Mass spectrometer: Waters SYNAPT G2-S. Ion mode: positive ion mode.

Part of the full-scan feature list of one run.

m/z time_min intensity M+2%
922.737 12.57 3.3e2 -
820.656 12.57 3.3e2 -
816.590 12.58 3.1e3 -
813.598 12.58 6.6e2 -
776.532 12.58 4.9e2 -
677.507 12.58 4.6e2 -
584.612 12.58 4.5e2 -
677.473 12.58 4.5e2 -
695.591 12.58 3.9e2 -
790.588 12.58 3.9e2 -
730.566 12.58 3.7e2 -
797.623 12.58 3.3e2 -
815.701 12.60 5.2e2 -
773.568 12.60 3.7e2 -
773.666 12.60 3.4e2 -
703.551 12.60 3.2e2 -
884.747 12.60 3.1e2 -
738.570 12.62 7.6e2 -
775.550 12.62 6.6e2 -
842.670 12.62 5.2e2 -
1014.766 12.62 5.0e2 -
776.578 12.62 4.5e2 -
788.583 12.62 4.2e2 -
177.113 12.62 3.5e2 -
733.571 12.62 3.4e2 -
335.125 12.62 3.3e2 -
638.394 12.62 3.3e2 -
776.614 12.62 3.2e2 -
898.773 12.63 6.1e2 -
875.784 12.63 5.1e2 -
402.358 12.63 5.0e2 -
1084.805 12.63 4.8e2 -
833.689 12.63 4.4e2 -
783.596 12.63 4.3e2 -
795.608 12.63 3.9e2 -
813.632 12.63 3.7e2 -
810.752 12.66 1.6e3 -
441.297 12.66 1.6e3 -
822.754 12.66 1.5e3 -
457.271 12.66 1.2e3 -
848.768 12.66 1.1e3 -
429.241 12.66 1.0e3 -
803.651 12.66 9.4e2 -
815.650 12.66 9.2e2 -
505.183 12.66 9.1e2 -
284.331 12.66 8.0e2 -
522.384 12.66 7.9e2 -
855.680 12.66 7.0e2 -
797.738 12.66 6.8e2 -
523.472 12.66 6.4e2 -
790.653 12.66 6.3e2 -
874.784 12.66 5.8e2 -
485.303 12.66 5.6e2 -
583.407 12.66 5.4e2 -
787.583 12.66 4.8e2 -
845.679 12.66 4.8e2 -
818.593 12.66 4.7e2 -
838.572 12.66 4.6e2 -
841.654 12.66 4.2e2 -
621.452 12.66 4.1e2 -
626.659 12.66 4.0e2 -
872.771 12.66 3.8e2 -
819.672 12.66 3.8e2 -
414.270 12.66 3.7e2 -
829.726 12.66 3.7e2 -
856.718 12.66 3.6e2 -
814.673 12.66 3.4e2 -
825.771 12.66 3.4e2 -
903.733 12.66 3.4e2 -
861.673 12.66 3.3e2 -
350.254 12.66 3.2e2 -
832.238 12.66 3.1e2 -
818.723 12.66 3.1e2 -
778.583 12.66 3.0e2 -
488.394 12.66 3.0e2 -
556.408 12.68 7.3e2 -
919.701 12.68 6.2e2 -
780.708 12.68 5.9e2 -
533.310 12.68 5.8e2 -
550.343 12.68 5.3e2 -
814.598 12.68 5.2e2 -
825.692 12.68 4.7e2 -
834.744 12.68 4.6e2 -
760.607 12.68 2.9e2 -
857.699 12.70 8.8e2 -
827.647 12.70 6.9e2 -
921.733 12.70 5.7e2 -
971.736 12.70 4.0e2 -
790.637 12.70 3.9e2 -
524.474 12.70 3.9e2 -
732.510 12.71 9.2e2 -
1040.781 12.71 8.6e2 -
970.736 12.71 7.0e2 -
834.756 12.71 5.7e2 -
787.678 12.71 5.7e2 -
855.691 12.71 4.9e2 -
773.660 12.71 4.7e2 -
813.600 12.71 4.3e2 -
283.264 12.71 3.8e2 -
661.500 12.71 3.5e2 -
